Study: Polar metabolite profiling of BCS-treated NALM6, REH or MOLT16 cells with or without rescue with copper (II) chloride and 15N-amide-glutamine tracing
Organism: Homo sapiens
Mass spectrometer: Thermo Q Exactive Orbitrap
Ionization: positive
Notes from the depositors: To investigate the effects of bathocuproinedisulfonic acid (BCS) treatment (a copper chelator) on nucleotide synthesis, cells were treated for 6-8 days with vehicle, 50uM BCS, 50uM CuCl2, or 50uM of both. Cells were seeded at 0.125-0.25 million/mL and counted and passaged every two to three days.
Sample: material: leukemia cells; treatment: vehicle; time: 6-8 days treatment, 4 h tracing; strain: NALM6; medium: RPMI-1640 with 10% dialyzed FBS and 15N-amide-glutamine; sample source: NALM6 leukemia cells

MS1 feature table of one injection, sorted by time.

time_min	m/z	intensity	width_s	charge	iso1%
1.54	126.103	5.0e5	12	-	-
1.54	151.098	4.4e5	6	-	-
1.54	103.087	4.3e5	8	-	-
1.54	73.076	3.6e5	6	-	-
1.54	110.071	3.5e5	6	-	-
1.54	87.092	3.5e5	12	-	-
1.54	136.087	3.3e5	6	-	-
1.54	97.076	3.0e5	9	-	-
1.54	154.098	2.9e5	6	-	-
1.54	179.093	2.8e5	6	-	-
1.54	163.098	2.8e5	6	-	-
1.54	111.092	2.6e5	8	-	-
1.54	153.114	2.5e5	14	-	-
1.54	149.082	2.3e5	6	-	-
1.54	155.093	2.1e5	6	-	-
1.54	152.082	2.0e5	6	-	-
1.54	175.098	1.9e5	6	-	-
1.54	138.103	1.9e5	11	-	-
1.54	167.093	1.8e5	6	-	-
1.54	165.077	1.7e5	8	-	-
1.54	115.087	1.7e5	11	-	-
1.54	123.067	1.7e5	6	-	-
1.54	145.097	1.6e5	5	-	-
1.54	165.114	1.6e5	9	-	-
1.54	181.109	1.6e5	6	-	-
1.54	126.066	1.5e5	6	-	-
1.54	128.082	1.5e5	6	-	-
1.54	178.109	1.4e5	6	-	-
1.54	176.093	1.4e5	6	-	-
1.54	202.109	1.4e5	11	-	-
1.54	156.077	1.4e5	6	-	-
1.54	139.098	1.4e5	9	-	-
1.54	161.082	1.3e5	8	-	-
1.54	142.098	1.3e5	8	-	-
1.54	150.103	1.3e5	6	-	-
1.54	164.082	1.2e5	8	-	-
1.54	164.093	1.2e5	6	-	-
1.54	117.066	1.2e5	6	-	-
1.54	148.087	1.2e5	9	-	-
1.54	84.056	1.1e5	6	-	-
